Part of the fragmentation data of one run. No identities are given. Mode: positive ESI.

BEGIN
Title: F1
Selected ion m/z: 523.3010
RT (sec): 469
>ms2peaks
483.3198,1.000 483.2303,0.902 292.2746,0.855 322.7080,0.750 467.1721,0.632
207.0681,0.618 353.2282,0.539 410.2826,0.539 439.2037,0.539 201.0394,0.526
335.0807,0.513 306.1767,0.500 389.8912,0.500 468.2511,0.500 251.1488,0.474
268.1265,0.474 440.1628,0.460 265.1589,0.447 243.1805,0.434 403.1296,0.421
223.1095,0.408 106.0781,0.395
END

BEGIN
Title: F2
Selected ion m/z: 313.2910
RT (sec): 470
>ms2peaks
268.2636,1.000 269.2677,0.117
END

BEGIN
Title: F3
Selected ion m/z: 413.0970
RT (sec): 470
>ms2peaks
297.0429,1.000 149.0225,0.709 189.0547,0.555 290.1152,0.539 289.1136,0.447
149.0293,0.347 291.1201,0.206 336.3344,0.157 207.0645,0.137 189.0643,0.128
298.0412,0.121 281.0437,0.098 105.0739,0.085 356.0826,0.081 373.1990,0.070
221.1163,0.067 281.0648,0.065 355.0855,0.063 133.0681,0.060 355.0699,0.060
291.1052,0.058 291.1346,0.055
END

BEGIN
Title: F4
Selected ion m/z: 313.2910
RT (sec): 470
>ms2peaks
268.2632,1.000 269.2682,0.129 211.2063,0.026
END

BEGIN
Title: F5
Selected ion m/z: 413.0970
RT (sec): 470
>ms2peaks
297.0405,1.000 149.0237,0.854 290.1206,0.531 289.1211,0.476 291.1128,0.328
189.0593,0.248 355.0733,0.206 207.0680,0.122 298.0472,0.116 189.0468,0.102
133.0597,0.089 355.0918,0.083 143.0538,0.082 355.1047,0.079 303.1607,0.078
310.2740,0.075 218.2039,0.073 247.1087,0.063 310.2913,0.063 133.0693,0.061
115.0630,0.055 190.0658,0.055
END

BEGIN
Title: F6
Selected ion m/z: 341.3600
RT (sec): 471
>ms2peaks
324.3637,1.000 325.3646,0.214 72.0807,0.136 139.0011,0.052 139.0099,0.040
111.0092,0.021
END

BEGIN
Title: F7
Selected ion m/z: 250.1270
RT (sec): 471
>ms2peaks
208.1144,1.000 221.1203,0.887 235.1366,0.535 206.0936,0.195 163.0555,0.180
222.1196,0.180 222.1402,0.146 177.0738,0.138 220.1179,0.119 158.1085,0.115
207.1190,0.106 209.1151,0.106 153.0495,0.102 191.0099,0.098 153.0727,0.095
175.0606,0.095 105.0727,0.093 208.0298,0.089 99.0774,0.087 179.0692,0.085
191.0969,0.085 177.0824,0.083
END

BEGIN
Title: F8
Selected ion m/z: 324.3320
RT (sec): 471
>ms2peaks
133.1016,1.000 279.2889,0.912 72.0826,0.750 129.0381,0.735 192.1134,0.677
109.1026,0.647 136.9344,0.603 158.0838,0.588 143.0897,0.500 306.2281,0.500
151.0482,0.486 159.1241,0.456 207.0797,0.456 170.0741,0.441 193.1019,0.441
306.1661,0.441 239.0678,0.427 194.0915,0.412 160.0092,0.397 209.0885,0.382
178.1571,0.353 220.1140,0.353
END

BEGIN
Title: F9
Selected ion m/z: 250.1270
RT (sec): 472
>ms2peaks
208.1116,1.000 221.1193,0.972 221.1329,0.342 220.1130,0.224 235.1469,0.194
236.1297,0.184 206.0986,0.179 207.1044,0.172 162.0482,0.147 235.1374,0.144
91.0576,0.142 234.1294,0.126 234.1216,0.121 206.1158,0.114 222.1241,0.110
194.0852,0.109 194.1157,0.109 145.1086,0.104 209.1109,0.099 149.0364,0.095
175.1133,0.090 55.0553,0.085
END

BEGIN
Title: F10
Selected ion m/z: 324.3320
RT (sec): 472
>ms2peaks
127.0179,1.000 117.9619,0.527 225.1788,0.527 99.0839,0.517 119.0899,0.501
67.0516,0.483 123.0871,0.472 269.2035,0.472 250.9743,0.462 197.0459,0.439
217.1548,0.407 209.1279,0.396 98.0316,0.363 123.1173,0.363 198.0149,0.319
278.2043,0.319 288.1535,0.309 117.0717,0.308 163.1644,0.308 225.1442,0.308
187.0622,0.297 241.0543,0.297
END

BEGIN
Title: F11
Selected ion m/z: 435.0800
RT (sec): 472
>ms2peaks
287.0900,1.000 247.1001,0.624 395.2642,0.308 161.0620,0.303 149.0229,0.219
229.0595,0.195 189.0543,0.186 354.2766,0.183 207.0632,0.175 218.1195,0.172
394.2299,0.166 329.2446,0.164 154.0516,0.146 369.2604,0.146 248.1036,0.142
123.0775,0.139 362.2164,0.135 347.2157,0.131 215.1846,0.128 174.0797,0.117
354.3039,0.110 373.2992,0.110
END

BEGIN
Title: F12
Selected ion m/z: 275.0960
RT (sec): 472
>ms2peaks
230.0961,1.000 159.0449,0.739 155.0856,0.634 203.0826,0.506 230.1065,0.402
131.0534,0.194 105.0376,0.142 203.0973,0.132 135.1117,0.127 105.0319,0.123
131.0453,0.119 156.0968,0.117 105.0432,0.113 129.0755,0.112 157.1085,0.107
156.0839,0.099 160.0561,0.090 183.0785,0.087 217.1631,0.087 145.0676,0.079
128.0619,0.077 173.0912,0.073
END

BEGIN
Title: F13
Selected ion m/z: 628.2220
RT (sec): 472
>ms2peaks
413.1269,1.000 256.1527,0.234 355.0812,0.224 207.0632,0.224 217.1124,0.134
215.0877,0.131 583.2491,0.127 543.0847,0.125 510.1747,0.118 215.1013,0.107
321.1616,0.107 261.1443,0.104 98.0200,0.100 126.0962,0.095 189.0537,0.095
247.0271,0.095 216.0936,0.093 373.1889,0.093 414.1243,0.093 347.1528,0.088
100.1117,0.086 157.0498,0.086
END

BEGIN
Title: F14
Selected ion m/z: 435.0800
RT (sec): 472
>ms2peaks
287.0894,1.000 247.1105,0.453 417.2805,0.447 189.0621,0.386 229.0421,0.348
152.0681,0.346 107.0891,0.341 247.0996,0.330 293.1427,0.313 149.0243,0.251
394.1988,0.251 284.1441,0.240 283.2330,0.229 301.2451,0.229 257.2286,0.227
187.1107,0.223 207.0677,0.223 301.2653,0.207 284.1201,0.201 352.1302,0.201
144.0477,0.197 377.2491,0.184
END

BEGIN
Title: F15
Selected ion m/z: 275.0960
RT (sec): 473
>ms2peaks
159.0435,1.000 230.0958,0.982 203.0868,0.650 230.1052,0.626 155.0821,0.385
105.0387,0.328 131.0529,0.282 129.0744,0.258 129.0672,0.251 128.0628,0.179
131.0448,0.167 155.0912,0.138 153.0679,0.136 105.0318,0.124 77.0408,0.123
95.0888,0.113 159.0834,0.096 142.0869,0.087 123.0505,0.086 91.0551,0.082
234.1890,0.075 130.0757,0.071
END

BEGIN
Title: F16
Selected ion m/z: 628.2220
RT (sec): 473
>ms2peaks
413.1265,1.000 207.0647,0.498 215.0896,0.409 413.1393,0.312 628.2272,0.238
274.1771,0.222 198.1149,0.211 401.2095,0.208 437.0947,0.202 570.1817,0.202
355.0817,0.187 157.0483,0.172 150.0409,0.166 216.0987,0.154 340.2097,0.125
247.0929,0.116 611.3534,0.113 149.0228,0.110 228.1625,0.110 472.2765,0.110
587.2932,0.107 579.8344,0.101
END

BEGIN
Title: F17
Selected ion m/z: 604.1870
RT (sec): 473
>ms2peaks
207.0673,1.000 413.1315,0.688 207.0564,0.397 355.0875,0.356 413.1143,0.355
215.0946,0.298 568.8163,0.255 414.1354,0.255 569.1778,0.229 157.0520,0.203
149.0236,0.148 414.1196,0.147 265.1080,0.143 363.1004,0.141 541.1860,0.140
413.1505,0.118 265.1190,0.097 139.0491,0.089 277.0737,0.089 171.0531,0.082
220.1867,0.073 258.1664,0.061
END

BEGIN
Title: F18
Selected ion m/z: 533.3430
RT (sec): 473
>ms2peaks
207.0631,1.000 501.0960,0.829 492.3249,0.817 207.0758,0.573 365.1615,0.536
149.0218,0.512 477.2125,0.512 402.3204,0.476 516.2939,0.472 493.3178,0.451
497.1834,0.451 499.9708,0.439 315.1496,0.427 440.2421,0.414 265.1168,0.402
490.2305,0.378 219.1474,0.366 288.0554,0.366 335.1814,0.366 491.3436,0.366
436.2344,0.354 196.1769,0.329
END

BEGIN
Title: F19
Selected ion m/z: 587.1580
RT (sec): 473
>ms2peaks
207.0676,1.000 149.0253,0.365 413.1212,0.330 355.0809,0.201 297.0458,0.121
413.1382,0.120 157.0478,0.101 215.0911,0.084 247.0922,0.070 414.1429,0.066
417.2894,0.065 356.0835,0.061 277.0669,0.055 542.1725,0.055 421.1469,0.053
363.1030,0.052 190.0598,0.050 571.1567,0.049 479.2610,0.047 569.2460,0.047
531.7272,0.043 569.1698,0.043
END

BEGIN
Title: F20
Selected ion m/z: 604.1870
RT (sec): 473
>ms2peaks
413.1220,1.000 207.0664,0.752 414.1342,0.247 215.0907,0.167 421.1525,0.146
149.0247,0.112 355.0772,0.085 414.1216,0.081 355.0930,0.074 530.2014,0.071
419.2844,0.069 534.3776,0.066 396.1245,0.057 277.0837,0.052 574.3365,0.052
208.0664,0.052 569.1710,0.051 541.1777,0.046 595.8320,0.046 278.0815,0.045
335.1464,0.042 357.0598,0.041
END

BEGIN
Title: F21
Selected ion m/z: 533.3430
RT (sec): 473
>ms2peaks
265.1225,1.000 149.0199,0.907 207.0725,0.871 150.0261,0.480 265.1056,0.466
446.3433,0.453 457.2301,0.427 261.0310,0.391 353.0815,0.338 475.2470,0.338
183.0675,0.311 266.0732,0.293 289.1162,0.293 145.0660,0.284 377.1996,0.276
181.0594,0.267 516.2254,0.267 148.0649,0.258 363.1554,0.258 325.0792,0.249
492.3224,0.249 496.3514,0.249
END

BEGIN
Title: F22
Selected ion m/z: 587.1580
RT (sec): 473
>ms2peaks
207.0656,1.000 355.0839,0.447 413.1255,0.417 149.0290,0.158 149.0204,0.158
207.0783,0.130 208.0645,0.102 414.1225,0.096 277.0784,0.088 129.0543,0.069
335.1146,0.066 265.1064,0.062 414.1354,0.057 297.0492,0.054 546.1975,0.051
215.0891,0.051 215.0976,0.050 157.0474,0.050 158.0527,0.046 547.3406,0.044
407.2136,0.042 297.0361,0.038
END

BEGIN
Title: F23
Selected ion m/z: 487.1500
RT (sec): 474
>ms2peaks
247.0573,1.000 266.2520,0.245 367.1278,0.161 304.2186,0.150 427.1854,0.146
347.1620,0.141 441.2946,0.139 447.1433,0.115 219.0953,0.102 101.1171,0.093
371.2170,0.086 248.2183,0.080 339.1617,0.080 236.2193,0.079 452.1500,0.079
181.1087,0.077 363.1400,0.077 243.0359,0.075 446.2519,0.071 428.1882,0.068
300.0961,0.066 313.1761,0.066
END

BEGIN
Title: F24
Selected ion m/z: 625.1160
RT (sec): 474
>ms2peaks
295.0644,1.000 589.3474,0.209 551.1358,0.190 467.2438,0.187 160.1195,0.135
413.1322,0.132 358.1685,0.123 566.2879,0.123 452.2429,0.117 467.1679,0.117
607.1826,0.117 403.1825,0.114 578.3691,0.107 163.0848,0.104 452.9642,0.104
513.3474,0.101 383.1301,0.098 489.2884,0.095 265.1944,0.086 267.0681,0.086
511.1349,0.083 524.1099,0.083
END

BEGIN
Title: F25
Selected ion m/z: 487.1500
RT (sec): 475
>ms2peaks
247.0541,1.000 247.0638,0.960 247.0758,0.925 304.2191,0.332 217.0994,0.292
369.8187,0.289 263.1129,0.269 460.2420,0.230 251.0874,0.222 173.1448,0.214
266.2477,0.207 135.1262,0.172 215.0517,0.172 478.5452,0.164 352.3057,0.152
161.0969,0.148 367.1186,0.148 201.1649,0.144 219.1367,0.144 274.1593,0.140
347.1499,0.140 391.1794,0.140
END

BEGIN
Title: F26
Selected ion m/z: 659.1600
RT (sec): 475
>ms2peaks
229.0489,1.000 265.1104,0.723 435.1090,0.338 207.0675,0.321 229.0396,0.265
149.0271,0.247 641.3888,0.202 495.8056,0.142 555.7919,0.123 339.2063,0.109
454.1498,0.101 308.7072,0.095 511.1497,0.093 436.1120,0.093 158.9677,0.089
526.2060,0.089 641.4408,0.089 453.1300,0.088 505.2066,0.084 207.0546,0.081
266.1070,0.076 563.3364,0.076
END

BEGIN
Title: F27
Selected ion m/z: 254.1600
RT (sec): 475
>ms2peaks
225.1632,1.000 225.1557,0.439 210.1227,0.399 148.0495,0.397 170.0925,0.384
171.1090,0.378 184.1130,0.351 239.1759,0.345 211.1461,0.332 165.0684,0.312
197.1398,0.312 210.1408,0.300 156.9793,0.299 196.1167,0.293 215.0518,0.273
238.1597,0.254 183.1060,0.247 161.0608,0.241 226.1473,0.234 208.1151,0.228
238.0719,0.218 143.0563,0.215
END

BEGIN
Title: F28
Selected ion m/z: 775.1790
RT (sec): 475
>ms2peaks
775.1844,1.000 229.0515,0.049 704.3549,0.044 658.2516,0.040 689.7709,0.040
730.3494,0.039 570.2784,0.037 323.0862,0.033 715.3271,0.033 766.8588,0.031
704.9056,0.030 503.3332,0.029 657.3124,0.024 609.0682,0.023 343.3137,0.021
709.1280,0.021 468.2407,0.020 757.1739,0.020 368.7760,0.019 383.2080,0.019
497.2311,0.019 557.7881,0.019
END

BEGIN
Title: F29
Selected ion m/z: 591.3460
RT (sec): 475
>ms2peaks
591.3403,1.000 434.2258,0.345 491.3230,0.241 141.0613,0.229 497.8142,0.229
165.0885,0.217 507.3143,0.213 481.1624,0.209 207.0674,0.205 178.1300,0.181
436.3878,0.169 413.1440,0.160 428.3678,0.144 439.2221,0.144 552.2504,0.144
351.0569,0.132 551.0036,0.132 215.0719,0.120 301.1840,0.120 384.0509,0.120
573.2791,0.120 265.0991,0.112
END

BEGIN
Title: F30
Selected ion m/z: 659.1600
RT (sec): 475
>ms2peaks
229.0471,1.000 265.1061,0.547 207.0668,0.470 149.0205,0.117 435.1224,0.098
287.1035,0.078 266.1077,0.074 613.2191,0.068 413.1315,0.058 230.0526,0.054
436.1206,0.053 191.0728,0.051 498.2085,0.051 642.3410,0.051 230.0425,0.050
435.1013,0.048 453.1233,0.048 279.1214,0.047 279.1400,0.047 499.2603,0.039
530.6666,0.037 625.0127,0.037
END

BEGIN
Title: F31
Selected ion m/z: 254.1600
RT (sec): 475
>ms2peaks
196.1151,1.000 210.1262,0.837 225.1504,0.729 224.1458,0.694 171.1046,0.665
143.0941,0.566 239.1524,0.560 185.1140,0.478 93.0758,0.446 211.1393,0.377
210.1398,0.376 225.0402,0.314 225.0484,0.297 117.0672,0.264 109.1013,0.258
199.0864,0.258 119.0860,0.252 121.1077,0.245 183.0995,0.239 171.0961,0.222
67.0555,0.214 149.1341,0.195
END

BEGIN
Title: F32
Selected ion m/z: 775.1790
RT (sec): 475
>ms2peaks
775.1851,1.000 740.3676,0.067 207.0544,0.051 229.0488,0.049 363.1993,0.043
513.2585,0.043 688.1906,0.043 531.2111,0.039 433.9371,0.036 483.3026,0.035
273.2182,0.033 766.7955,0.032 329.0138,0.031 493.1493,0.031 543.9413,0.030
561.3113,0.030 728.3809,0.030 212.1345,0.029 277.1731,0.029 584.2504,0.029
675.3650,0.027 89.0636,0.025
END

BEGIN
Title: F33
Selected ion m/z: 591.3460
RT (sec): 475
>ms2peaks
550.3146,1.000 551.0812,0.898 398.7173,0.814 532.2779,0.797 433.7106,0.746
449.1456,0.678 245.0990,0.610 463.2227,0.610 503.0639,0.610 291.0479,0.559
311.1229,0.559 499.7541,0.559 340.1188,0.508 478.3082,0.508 528.8334,0.492
239.0702,0.475 451.8023,0.475 494.2521,0.475 531.3967,0.475 538.3320,0.475
562.3682,0.475 448.1402,0.458
END

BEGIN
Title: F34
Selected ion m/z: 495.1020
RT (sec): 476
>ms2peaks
395.0772,1.000 229.0450,0.775 207.0653,0.718 396.0926,0.346 396.0726,0.317
229.0563,0.301 149.0278,0.269 173.1335,0.148 171.0040,0.139 478.2563,0.129
82.0397,0.116 138.1310,0.116 219.0517,0.116 477.2265,0.116 99.0859,0.106
338.6567,0.106 413.1202,0.106 411.4220,0.099 149.0186,0.098 352.2480,0.096
150.0224,0.095 471.7380,0.089
END

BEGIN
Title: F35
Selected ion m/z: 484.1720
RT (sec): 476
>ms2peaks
247.0599,1.000 101.0602,0.629 347.2337,0.514 261.1964,0.493 208.1638,0.471
381.2048,0.429 443.3289,0.350 293.3013,0.336 426.1519,0.307 305.1068,0.300
427.2806,0.293 431.3208,0.293 324.1913,0.236 387.1679,0.236 412.2530,0.236
177.1312,0.214 448.2441,0.214 263.1714,0.207 399.2029,0.207 193.1534,0.200
199.0301,0.200 203.9124,0.200
END

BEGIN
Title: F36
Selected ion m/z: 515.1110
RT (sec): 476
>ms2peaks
207.0658,1.000 365.2091,0.877 229.0421,0.598 287.1287,0.454 476.1645,0.425
433.2059,0.408 247.0963,0.393 471.2360,0.377 508.1834,0.354 392.8214,0.277
456.1445,0.269 185.0225,0.262 217.0513,0.239 273.0868,0.239 431.3364,0.239
469.1354,0.231 156.1377,0.223 281.0860,0.223 349.1796,0.223 166.0851,0.216
263.0586,0.216 396.1937,0.216
END

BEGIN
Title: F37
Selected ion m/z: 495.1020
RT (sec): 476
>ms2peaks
395.0777,1.000 229.0555,0.382 229.0450,0.314 149.0244,0.191 207.0717,0.166
495.1093,0.143 101.0604,0.139 396.0792,0.122 478.2835,0.103 207.0620,0.085
404.1369,0.078 339.1703,0.070 230.0559,0.066 150.0265,0.056 455.2101,0.056
294.2913,0.054 460.2116,0.052 248.1728,0.050 171.0030,0.046 327.1454,0.045
421.1763,0.042 441.1190,0.042
END

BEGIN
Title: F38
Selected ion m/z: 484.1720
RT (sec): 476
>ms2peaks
402.1216,1.000 293.0982,0.954 439.3174,0.877 101.0600,0.861 229.2039,0.800
271.1874,0.754 387.0707,0.754 238.1365,0.739 426.1487,0.739 109.0670,0.708
397.1208,0.708 247.0565,0.693 287.2123,0.693 450.2252,0.677 469.1996,0.677
441.2085,0.662 467.2663,0.662 260.1393,0.631 205.1091,0.600 166.0316,0.585
226.1818,0.569 367.1414,0.554
END

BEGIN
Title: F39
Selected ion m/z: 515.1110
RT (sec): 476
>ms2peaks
305.1874,1.000 459.2447,0.760 229.0564,0.648 282.0366,0.634 435.2690,0.620
157.1474,0.549 206.1608,0.535 263.1351,0.521 327.1315,0.507 266.2127,0.479
314.2080,0.479 340.1840,0.479 251.0379,0.465 453.2311,0.465 479.2719,0.465
295.1401,0.437 437.3378,0.437 151.0401,0.423 297.9187,0.423 343.7543,0.423
450.6884,0.409 469.1799,0.409
END

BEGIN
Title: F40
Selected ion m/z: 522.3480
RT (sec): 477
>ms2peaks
504.3683,1.000 462.1671,0.234 481.3087,0.226 338.1460,0.192 311.0304,0.177
277.1416,0.166 486.3615,0.162 504.1755,0.158 505.2361,0.156 298.0954,0.154
382.1058,0.154 419.2405,0.151 487.3681,0.143 505.3767,0.143 494.2640,0.136
109.1036,0.128 512.7739,0.128 279.1919,0.124 359.1294,0.120 126.0560,0.117
318.7082,0.117 435.0103,0.117
END

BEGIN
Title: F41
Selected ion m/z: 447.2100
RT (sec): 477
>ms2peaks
221.0817,1.000 221.0747,0.633 249.1482,0.554 359.2523,0.419 284.1930,0.397
301.1948,0.359 171.1450,0.314 430.2229,0.314 206.1154,0.309 347.1362,0.287
219.1408,0.248 429.2319,0.237 217.1280,0.226 406.2094,0.210 365.1206,0.204
390.2322,0.204 228.1053,0.199 250.1515,0.199 274.1096,0.193 301.1838,0.193
95.0842,0.182 319.3220,0.182
END

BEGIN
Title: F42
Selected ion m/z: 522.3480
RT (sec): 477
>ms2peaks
486.3557,1.000 504.3652,0.892 416.3041,0.352 481.3266,0.332 522.3428,0.309
505.3851,0.265 172.1315,0.250 300.1461,0.240 469.2339,0.230 308.2123,0.225
504.3189,0.219 129.0937,0.214 481.7267,0.194 487.3579,0.191 140.0665,0.184
233.0463,0.184 378.2142,0.184 493.7538,0.184 259.9846,0.174 379.2412,0.174
377.2054,0.168 469.1799,0.168
END

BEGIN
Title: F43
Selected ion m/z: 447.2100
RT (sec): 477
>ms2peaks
221.0835,1.000 249.1479,0.926 407.2209,0.536 250.1517,0.408 221.0755,0.363
332.1985,0.292 401.2699,0.292 285.7465,0.250 290.3141,0.250 406.2295,0.244
429.2280,0.238 196.1370,0.213 152.9504,0.201 429.3022,0.201 376.2264,0.195
94.0740,0.189 146.0979,0.183 163.0799,0.183 205.1081,0.183 209.1168,0.183
343.2230,0.183 406.1983,0.183
END

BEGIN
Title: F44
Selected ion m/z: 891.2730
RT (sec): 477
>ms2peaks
891.2758,1.000 639.6702,0.027 685.2584,0.024 107.0891,0.023 606.3149,0.023
735.4326,0.020 787.3469,0.019 469.2803,0.017 521.1890,0.017 613.3201,0.017
845.2873,0.016 177.0470,0.015 654.4705,0.015 883.4640,0.014 587.1985,0.014
579.3316,0.013 679.3568,0.012 207.0550,0.011 778.0631,0.011 409.1849,0.011
750.5422,0.011 756.3098,0.011
END

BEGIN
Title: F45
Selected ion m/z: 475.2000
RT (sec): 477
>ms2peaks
232.1267,1.000 319.1602,0.758 457.2310,0.738 435.2065,0.643 414.2749,0.621
444.7233,0.540 435.1613,0.517 333.2130,0.494 161.1335,0.471 277.1524,0.448
279.1005,0.448 391.1844,0.448 448.3065,0.448 389.2754,0.437 304.1245,0.425
372.1185,0.425 339.2986,0.402 127.0488,0.379 294.9843,0.379 457.3702,0.379
225.1123,0.356 395.2624,0.356
END

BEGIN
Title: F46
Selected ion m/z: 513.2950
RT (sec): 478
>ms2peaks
263.1610,1.000 317.1390,0.801 280.1303,0.607 290.1459,0.429 200.1432,0.405
425.2447,0.405 381.9792,0.397 247.1348,0.380 495.4362,0.340 437.1861,0.324
250.1807,0.316 389.1713,0.308 473.2710,0.300 474.0497,0.291 259.0403,0.267
331.1992,0.267 384.1322,0.267 136.1140,0.259 265.1725,0.251 432.2520,0.251
225.1122,0.243 457.1668,0.243
END

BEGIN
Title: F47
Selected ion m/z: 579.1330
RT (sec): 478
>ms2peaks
207.0667,1.000 149.0218,0.477 413.1220,0.126 208.0742,0.099 355.0788,0.091
297.0409,0.071 208.0663,0.051 150.0319,0.049 414.1397,0.045 561.1488,0.033
277.1174,0.031 189.0561,0.028 480.0410,0.028 339.0911,0.026 518.3063,0.025
486.2512,0.025 189.0447,0.025 133.0998,0.020 345.0568,0.020
END

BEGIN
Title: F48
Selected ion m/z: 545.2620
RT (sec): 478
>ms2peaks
545.2668,1.000 480.2433,0.495 483.3818,0.301 386.2730,0.293 486.2527,0.275
527.2587,0.268 207.0691,0.224 337.0940,0.213 225.1127,0.209 505.2513,0.198
288.1172,0.194 254.9311,0.191 340.7237,0.165 277.2414,0.139 263.1258,0.128
507.2782,0.128 177.1192,0.125 229.0437,0.125 472.2538,0.110 290.2197,0.106
463.3198,0.106 471.3600,0.106
END

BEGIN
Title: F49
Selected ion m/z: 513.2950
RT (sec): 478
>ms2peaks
513.2913,1.000 263.1597,0.198 264.0442,0.138 352.1390,0.121 391.1837,0.114
451.3419,0.109 266.1158,0.094 441.5309,0.086 378.3215,0.084 105.0745,0.082
191.0994,0.082 143.0791,0.077 263.0948,0.074 358.1802,0.072 414.1588,0.072
379.1914,0.069 319.1609,0.067 427.2521,0.067 129.0733,0.064 391.1132,0.064
393.2186,0.064 421.3024,0.064
END

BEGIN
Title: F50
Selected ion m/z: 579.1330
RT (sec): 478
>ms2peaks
207.0655,1.000 149.0229,0.546 413.1235,0.251 355.0792,0.115 208.0711,0.082
561.1429,0.051 414.1487,0.047 297.0461,0.042 150.0315,0.038 414.1284,0.036
349.0975,0.025 562.1390,0.022
END

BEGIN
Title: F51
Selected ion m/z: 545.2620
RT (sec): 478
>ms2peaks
490.2008,1.000 504.3512,0.878 158.1231,0.676 457.3564,0.621 213.1288,0.594
389.1926,0.540 459.2146,0.486 149.0251,0.446 241.1422,0.446 279.1257,0.446
416.7791,0.446 502.2739,0.432 401.2905,0.419 179.1046,0.392 383.1950,0.351
157.0526,0.338 333.2003,0.338 397.1733,0.338 428.6793,0.338 471.3885,0.338
354.6814,0.324 176.1523,0.311
END

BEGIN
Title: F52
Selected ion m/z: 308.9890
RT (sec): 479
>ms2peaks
271.2373,1.000 195.1167,0.787 143.0833,0.612 133.1059,0.490 205.1219,0.437
147.1240,0.365 208.1045,0.359 227.0556,0.330 193.1001,0.301 199.0294,0.301
223.1389,0.301 117.0700,0.281 265.1661,0.262 113.0677,0.252 189.1308,0.252
82.0760,0.243 161.1309,0.243 216.1179,0.243 291.2148,0.243 150.1281,0.233
183.0346,0.233 205.0495,0.233
END

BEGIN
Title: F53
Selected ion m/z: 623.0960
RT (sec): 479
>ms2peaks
207.0654,1.000 149.0227,0.332 229.0468,0.245 457.1107,0.192 457.0936,0.180
435.0977,0.163 466.1690,0.145 605.4659,0.116 286.1552,0.113 229.0621,0.108
435.2086,0.105 605.3545,0.099 219.0647,0.096 114.0966,0.090 214.1283,0.090
332.2229,0.090 435.1154,0.087 605.3752,0.087 445.2101,0.084 573.2806,0.084
583.3661,0.084 178.1300,0.081
END

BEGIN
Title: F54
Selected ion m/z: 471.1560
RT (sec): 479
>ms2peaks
351.1526,1.000 351.1357,0.855 149.0237,0.354 291.1156,0.227 213.0973,0.203
307.1599,0.199 352.1433,0.166 413.1201,0.166 231.1515,0.157 327.1338,0.157
381.2121,0.157 209.0815,0.142 323.1524,0.136 353.1733,0.124 97.0685,0.121
325.1773,0.121 427.1806,0.121 307.1487,0.121 207.0684,0.118 258.1514,0.118
355.0971,0.112 320.2501,0.106
END

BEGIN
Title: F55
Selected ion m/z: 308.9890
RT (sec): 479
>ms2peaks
183.0870,1.000 81.0737,0.919 133.1067,0.919 146.1121,0.798 212.0824,0.649
95.0879,0.608 193.1716,0.595 93.0305,0.554 107.0903,0.541 227.1842,0.541
221.0885,0.473 199.1518,0.392 265.0934,0.392 278.1906,0.392 175.0790,0.379
200.0862,0.351 291.1954,0.338 119.9024,0.324 147.1228,0.324 236.0651,0.324
261.0890,0.324 181.0567,0.311
END

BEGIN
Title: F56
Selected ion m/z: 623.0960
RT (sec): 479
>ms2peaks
207.0660,1.000 229.0568,0.294 229.0451,0.262 530.2131,0.217 149.0228,0.200
457.0884,0.144 291.1679,0.134 208.0838,0.124 435.1054,0.124 417.0671,0.104
93.0712,0.091 307.0795,0.091 583.0335,0.091 258.0098,0.088 297.2265,0.086
605.3618,0.086 149.0320,0.081 215.1126,0.081 584.2820,0.078 227.1304,0.071
231.0714,0.071 361.1451,0.068
END

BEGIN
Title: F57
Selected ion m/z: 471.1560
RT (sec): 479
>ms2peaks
351.1402,1.000 307.1526,0.253 307.1688,0.183 380.1917,0.138 237.1144,0.135
355.0765,0.132 331.1406,0.126 389.8252,0.126 415.2191,0.123 384.6750,0.120
427.1832,0.120 149.0193,0.114 266.2413,0.114 227.1765,0.111 133.0616,0.108
189.0599,0.108 309.1908,0.102 316.1869,0.102 156.0771,0.099 289.1488,0.099
345.1312,0.099 223.0305,0.093
END

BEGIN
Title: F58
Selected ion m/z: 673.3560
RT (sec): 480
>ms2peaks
633.0680,1.000 207.0688,0.316 576.0500,0.216 207.0572,0.161 188.0840,0.157
575.0320,0.135 181.1056,0.135 479.3640,0.135 413.1156,0.128 463.5054,0.125
574.0247,0.125 634.3460,0.123 368.9601,0.103 493.2662,0.091 631.9455,0.091
351.2240,0.088 449.1303,0.088 368.1912,0.086 353.0581,0.081 297.1188,0.079
611.4147,0.079 254.1296,0.076
END

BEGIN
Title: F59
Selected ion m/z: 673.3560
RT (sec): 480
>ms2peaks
633.0690,1.000 506.2590,0.550 551.1591,0.389 533.2836,0.293 500.7439,0.242
588.0828,0.227 617.1922,0.156 227.1313,0.141 400.2546,0.141 593.0813,0.141
608.8256,0.141 183.0622,0.136 207.0674,0.136 379.1364,0.136 422.1420,0.136
445.1830,0.136 632.0828,0.136 435.1169,0.126 526.1195,0.126 547.4235,0.126
321.1720,0.121 339.1531,0.121
END

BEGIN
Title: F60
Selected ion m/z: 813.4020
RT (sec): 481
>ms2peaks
437.1931,1.000 399.2023,0.341 438.1993,0.245 399.1862,0.097 400.2080,0.069
546.7466,0.025 265.1158,0.025 361.1923,0.023
END

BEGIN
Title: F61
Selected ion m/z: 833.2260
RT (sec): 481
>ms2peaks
833.2308,1.000 666.7827,0.060 823.9805,0.047 315.9800,0.038 399.2115,0.035
249.1272,0.030 457.2235,0.030 822.1400,0.029 163.0775,0.026 733.1672,0.025
609.0438,0.024 728.8771,0.024 361.1968,0.023 695.8692,0.023 801.9051,0.022
555.3865,0.021 754.9697,0.021 787.9952,0.021 643.3933,0.020 244.1305,0.019
421.1428,0.019 607.4871,0.019
END

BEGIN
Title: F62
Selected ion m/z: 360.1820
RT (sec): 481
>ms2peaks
139.0035,1.000 140.0058,0.380 157.0117,0.175 301.1573,0.142 111.0155,0.114
301.1393,0.099 314.2089,0.091 112.0186,0.084 158.0116,0.078 343.2071,0.076
245.2413,0.072 157.0178,0.070 286.1323,0.063 177.0872,0.060 173.0616,0.057
314.1186,0.050 71.0005,0.048 278.8581,0.047 141.0075,0.044 112.0135,0.043
115.0700,0.038 278.1389,0.038
END

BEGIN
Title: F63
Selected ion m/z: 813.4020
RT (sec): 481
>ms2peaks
437.1939,1.000 399.1947,0.322 438.1951,0.233 399.2110,0.228 438.2195,0.045
400.2110,0.043
END

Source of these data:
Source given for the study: cover crops
Preparation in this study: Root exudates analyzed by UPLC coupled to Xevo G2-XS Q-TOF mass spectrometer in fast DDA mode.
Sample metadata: material: root exudate
Study: CoverCrop RootExudates LCMS/MS DDA
